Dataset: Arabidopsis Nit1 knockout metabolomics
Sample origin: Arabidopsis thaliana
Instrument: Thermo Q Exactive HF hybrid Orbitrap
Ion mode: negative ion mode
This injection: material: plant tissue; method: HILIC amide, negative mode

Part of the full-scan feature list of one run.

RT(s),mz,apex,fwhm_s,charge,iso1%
488,133.023,2.6e5,4,-,-
488,89.023,1.2e6,13,-,-
488,320.054,1.0e6,2,-,-
488,132.985,9.4e5,4,-,-
488,259.091,5.7e5,3,-,-
488,230.043,5.6e5,3,-,-
488,224.031,5.4e5,5,1,10
488,184.024,3.6e5,5,-,-
488,307.060,3.1e5,4,-,-
488,75.007,2.8e5,6,-,-
489,191.019,4.4e6,9,1,7
489,202.035,2.5e6,5,1,8
489,160.024,1.7e6,2,1,7
489,370.099,1.4e6,2,-,-
489,129.018,1.3e6,3,1,5
489,215.023,1.0e6,2,-,-
489,160.061,8.7e5,2,-,-
489,321.059,7.5e5,4,-,-
489,347.038,7.2e5,4,-,-
489,163.024,5.8e5,7,-,-
489,203.103,5.7e5,2,-,-
489,204.051,5.1e5,2,-,-
489,237.062,3.8e5,3,-,-
489,272.018,3.5e5,2,-,-
489,304.034,3.5e5,2,-,-
489,209.012,3.0e5,3,-,-
489,225.024,2.8e5,10,-,-
489,233.024,2.8e5,2,-,-
489,326.073,2.6e5,2,-,-
489,74.023,3.1e6,2,-,-
489,103.002,7.6e5,9,-,-
489,225.004,7.6e5,8,-,-
489,332.084,3.5e5,3,-,-
490,101.023,2.7e6,3,1,4
490,128.034,2.2e6,6,-,-
490,243.062,1.3e6,4,1,8
490,205.035,9.2e5,2,-,-
490,94.980,5.0e5,2,-,-
490,286.057,4.5e5,2,-,-
490,201.099,2.8e5,3,-,-
490,138.970,2.8e6,2,-,-
491,182.056,2.9e5,3,-,-
492,265.057,3.0e5,2,-,-
492,217.991,4.4e5,6,-,-
493,132.066,2.7e6,3,1,5
493,231.098,1.1e6,5,1,9
494,210.007,1.7e6,3,1,6
494,124.006,7.9e5,3,-,-
494,166.017,7.3e5,3,-,-
494,160.061,3.0e6,3,1,7
494,204.051,6.4e5,2,-,-
494,224.077,2.8e5,5,-,-
494,225.061,2.6e5,4,-,-
494,300.073,6.5e5,3,1,16
494,271.069,6.1e5,3,-,-
494,256.083,4.2e5,4,-,-
494,88.039,3.8e5,15,-,-
496,207.051,4.2e6,3,1,6
496,255.054,3.5e6,3,1,9
496,163.060,2.4e6,3,1,10
496,89.023,2.2e6,3,-,-
496,202.035,1.9e6,3,1,7
496,188.056,1.9e6,4,-,-
496,146.965,1.3e6,3,-,-
496,129.018,1.2e6,4,-,-
496,402.089,9.9e5,2,-,-
496,353.036,8.2e5,8,-,-
496,103.002,8.2e5,6,-,-
496,72.992,6.2e5,3,-,-
496,175.060,5.8e5,6,-,-
496,105.018,5.2e5,3,-,-
496,291.047,5.1e5,6,-,-
496,254.015,4.3e5,3,-,-
496,220.046,4.2e5,2,1,20
496,335.026,4.1e5,5,-,-
496,237.007,3.8e5,9,-,-
496,229.937,3.7e5,9,-,-
496,184.024,3.2e5,3,-,-
496,73.028,3.0e5,5,-,-
496,339.093,2.6e5,3,-,-
496,131.034,2.6e6,4,1,7
496,74.023,2.4e6,3,-,-
496,71.012,1.6e6,3,-,-
496,193.035,1.3e6,3,1,4
496,290.088,1.1e6,3,1,13
496,175.024,1.1e6,3,-,-
496,174.040,7.1e5,2,-,-
496,321.083,6.5e5,8,-,-
496,158.045,6.4e5,3,-,-
496,376.109,6.2e5,3,-,-
496,312.095,6.0e5,5,-,-
496,232.931,5.5e5,9,1,25
496,239.059,4.3e5,3,-,-
496,374.094,3.9e5,2,-,-
496,241.080,3.3e5,2,-,-
496,248.922,3.3e5,3,-,-
496,359.120,3.3e5,3,-,-
496,205.071,3.1e5,3,-,-
496,236.089,2.8e5,2,-,-
496,219.062,2.7e5,2,-,-
